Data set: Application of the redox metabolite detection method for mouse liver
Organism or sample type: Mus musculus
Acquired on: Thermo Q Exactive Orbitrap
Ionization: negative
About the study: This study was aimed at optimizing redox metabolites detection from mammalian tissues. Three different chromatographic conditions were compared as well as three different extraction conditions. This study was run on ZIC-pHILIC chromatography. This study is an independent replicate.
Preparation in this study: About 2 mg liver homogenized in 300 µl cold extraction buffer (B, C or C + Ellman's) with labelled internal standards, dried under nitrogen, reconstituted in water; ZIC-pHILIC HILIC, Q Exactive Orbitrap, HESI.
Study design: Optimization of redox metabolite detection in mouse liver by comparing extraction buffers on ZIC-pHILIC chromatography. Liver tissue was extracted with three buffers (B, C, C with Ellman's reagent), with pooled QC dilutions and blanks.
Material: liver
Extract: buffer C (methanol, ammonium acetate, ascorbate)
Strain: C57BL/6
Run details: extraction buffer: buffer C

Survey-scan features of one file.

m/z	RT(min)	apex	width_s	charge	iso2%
93.019	6.19	2.6e4	7	-	-
151.001	6.19	2.5e4	48	-	-
256.020	6.19	2.4e4	30	-	-
265.057	6.21	2.6e4	13	-	-
174.013	6.21	1.4e5	25	-	-
361.089	6.21	1.4e5	13	-	-
317.019	6.21	1.0e5	13	-	-
338.073	6.21	8.3e4	16	-	-
169.062	6.21	6.7e4	15	-	-
127.051	6.21	4.4e4	18	-	-
289.037	6.21	4.2e4	3	-	-
189.004	6.21	3.8e4	49	-	-
336.057	6.21	3.8e4	13	-	-
429.152	6.21	3.6e4	24	-	-
321.047	6.21	2.3e4	15	-	-
92.025	6.21	2.2e4	10	-	-
162.093	6.21	2.2e4	19	-	-
383.047	6.24	1.3e5	48	-	-
194.991	6.24	9.7e4	39	-	-
172.025	6.24	7.8e4	19	-	-
126.020	6.24	4.0e4	24	-	-
399.082	6.24	3.5e4	10	-	-
166.023	6.24	2.8e4	18	-	-
401.058	6.24	2.8e4	9	-	-
143.083	6.24	2.8e4	16	-	-
196.011	6.24	2.7e4	26	-	-
142.051	6.24	2.5e4	40	-	-
383.071	6.24	2.5e4	12	-	-
133.014	6.24	2.4e4	19	-	-
269.212	6.24	2.4e4	19	-	-
283.256	6.24	2.3e4	3	-	-
255.019	6.26	7.9e4	27	-	-
209.054	6.26	7.8e4	16	-	-
96.985	6.26	3.2e4	49	-	-
107.050	6.26	2.9e4	60	-	-
74.025	6.26	2.5e4	18	-	-
202.109	6.29	7.0e4	22	-	-
94.993	6.29	2.6e4	22	-	-
207.012	6.29	2.4e4	19	-	-
366.105	6.29	2.3e4	16	-	-
94.977	6.29	2.2e4	12	-	-
150.002	6.31	3.3e4	189	-	-
130.051	6.31	3.2e4	39	-	-
125.024	6.31	3.0e4	60	-	-
131.071	6.31	2.8e4	73	-	-
93.035	6.34	1.4e5	63	-	-
228.993	6.34	8.2e4	30	-	-
147.049	6.34	2.6e4	15	-	-
119.035	6.36	1.4e5	18	-	-
173.057	6.36	5.5e4	19	-	-
161.009	6.39	1.1e5	24	-	-
148.033	6.39	3.8e4	31	-	-
344.537	6.39	2.3e4	17	-	-
169.124	6.41	3.3e4	155	-	-
295.140	6.41	3.0e4	12	-	-
207.139	6.41	2.9e4	9	-	-
182.010	6.41	2.7e4	44	-	-
290.945	6.41	2.6e4	3	-	-
187.061	6.41	2.3e4	26	-	-
313.079	6.41	2.3e4	3	-	-
80.012	6.41	2.2e4	9	-	-
136.040	6.44	8.0e4	23	-	-
135.945	6.44	4.3e4	66	-	-
220.147	6.44	4.0e4	9	-	-
112.999	6.44	2.9e4	42	-	-
136.974	6.44	2.5e4	56	-	-
258.945	6.44	2.5e4	14	-	-
353.037	6.44	2.5e4	12	-	-
384.050	6.44	2.4e4	3	-	-
203.067	6.44	2.3e4	14	-	-
138.942	6.44	2.2e4	11	-	-
216.099	6.46	4.6e4	17	-	-
93.019	6.46	3.9e4	14	-	-
144.976	6.46	3.3e4	8	-	-
309.280	6.46	2.4e4	20	-	-
113.097	6.46	2.3e4	11	-	-
166.996	6.46	2.2e4	9	-	-
258.044	6.49	6.6e4	11	3	-
153.092	6.49	3.0e4	93	-	-
418.073	6.51	1.2e5	18	2	-
381.543	6.53	3.7e4	11	-	-
836.156	6.54	1.7e5	23	1	-
109.041	6.54	3.7e4	29	-	-
154.051	6.54	3.6e4	20	-	-
600.112	6.54	2.7e4	18	-	-
86.025	6.54	2.4e4	18	-	-
820.574	6.54	2.3e4	17	-	-
391.033	6.56	6.0e4	5	-	-
289.037	6.56	2.2e4	3	-	-
185.022	6.56	9.3e4	18	-	-
126.020	6.56	2.8e4	18	-	-
460.330	6.56	2.7e4	8	-	-
858.135	6.56	2.4e4	12	-	-
177.028	6.56	2.4e4	9	-	-
133.066	6.56	2.2e4	32	-	-
96.977	6.59	9.9e4	30	-	-
344.036	6.59	9.6e4	23	-	-
242.078	6.59	8.5e4	16	-	-
315.023	6.59	6.1e4	6	-	-
152.981	6.59	5.5e4	87	-	-
169.087	6.59	4.0e4	9	-	-
129.024	6.59	2.7e4	9	-	-
274.976	6.59	2.7e4	3	-	-
343.029	6.61	2.5e4	7	-	-
75.009	6.64	1.6e5	20	-	-
294.994	6.64	1.3e5	25	-	-
189.088	6.64	7.6e4	23	-	-
234.697	6.64	4.4e4	15	-	-
220.936	6.64	3.8e4	9	-	-
221.067	6.64	3.6e4	8	-	-
223.134	6.64	2.8e4	13	-	-
275.997	6.64	2.3e4	20	-	-
293.997	6.66	3.5e4	23	-	-
299.552	6.66	2.6e4	11	-	-
180.989	6.66	2.2e4	8	-	-
165.906	6.66	2.1e4	12	-	-
267.099	6.68	3.7e4	22	-	-
405.029	6.69	5.1e4	16	-	-
387.018	6.69	4.6e4	7	-	-
217.108	6.69	4.5e4	18	-	-
350.110	6.69	3.7e4	14	-	-
428.556	6.69	3.1e4	3	-	-
372.971	6.69	2.9e4	11	-	-
151.077	6.69	2.8e4	81	-	-
348.979	6.69	2.2e4	24	-	-
164.065	6.71	4.1e4	21	-	-
293.114	6.71	3.3e4	11	-	-
159.103	6.71	2.2e4	23	-	-
252.994	6.74	6.2e4	27	-	-
131.024	6.74	3.9e4	26	-	-
156.943	6.74	3.8e4	27	-	-
145.087	6.74	2.2e4	18	-	-
243.062	6.77	1.8e5	22	1	-
303.035	6.77	5.1e4	14	-	-
153.030	6.77	4.6e4	24	-	-
93.019	6.77	3.4e4	26	-	-
199.098	6.77	3.3e4	83	-	-
202.120	6.77	3.0e4	18	-	-
211.134	6.77	2.5e4	77	-	-
213.001	6.79	1.5e5	29	-	-
108.020	6.82	6.2e4	20	-	-
228.975	6.82	3.8e4	7	-	-
343.054	6.82	3.3e4	11	-	-
188.982	6.82	3.0e4	18	-	-
298.914	6.82	3.0e4	42	-	-
207.139	6.82	2.5e4	45	-	-
265.164	6.82	2.2e4	14	-	-
325.042	6.84	1.6e5	14	1	-
318.966	6.84	3.9e4	19	-	-
152.023	6.84	1.0e5	21	-	-
187.098	6.84	8.8e4	30	-	-
107.934	6.84	2.8e4	24	-	-
151.033	6.87	5.3e4	12	-	-
146.082	6.87	4.4e4	17	-	-
327.180	6.87	2.9e4	3	-	-
262.153	6.87	2.4e4	4	-	-
96.009	6.89	2.6e4	113	-	-
149.046	6.89	2.6e4	12	-	-
152.996	6.92	1.0e5	15	-	-
232.925	6.92	3.5e4	14	-	-
214.022	6.92	2.7e4	15	-	-
173.118	6.92	2.3e4	8	-	-
176.020	6.94	2.6e4	21	-	-
142.051	6.94	2.3e4	26	-	-
111.045	6.97	2.9e4	125	-	-
168.078	6.97	2.8e4	14	-	-
192.973	6.97	2.6e4	69	-	-
128.072	6.99	4.6e4	20	-	-
220.936	6.99	2.7e4	8	-	-
302.088	6.99	2.5e4	17	-	-
157.051	6.99	2.3e4	6	-	-
96.977	7.02	1.0e5	12	-	-
156.943	7.02	5.7e4	54	-	-
367.084	7.02	3.0e4	15	-	-
123.056	7.02	2.9e4	24	-	-
165.997	7.02	2.1e4	18	-	-
228.932	7.04	1.1e5	45	-	-
182.536	7.04	5.5e4	15	-	-
258.921	7.04	4.1e4	39	-	-
184.968	7.04	3.1e4	56	-	-
138.942	7.04	2.7e4	27	-	-
302.161	7.07	1.1e5	14	1	-
162.960	7.07	8.0e4	57	-	-
146.966	7.07	3.4e4	18	-	-
253.032	7.07	2.5e4	8	-	-
237.008	7.07	2.4e4	4	-	-
194.940	7.07	2.4e4	59	-	-
337.206	7.07	2.3e4	12	-	-
334.896	7.07	2.2e4	20	-	-
207.012	7.07	2.2e4	24	-	-
177.041	7.09	1.7e5	23	1	-
159.066	7.09	6.5e4	21	-	-
388.062	7.09	2.9e4	14	-	-
330.047	7.09	2.9e4	5	-	-
175.072	7.09	2.9e4	18	-	-
141.019	7.09	2.6e4	39	-	-
199.134	7.09	2.4e4	8	-	-
142.051	7.09	2.4e4	24	-	-
208.986	7.09	2.2e4	12	-	-
96.977	7.12	9.7e4	6	-	-
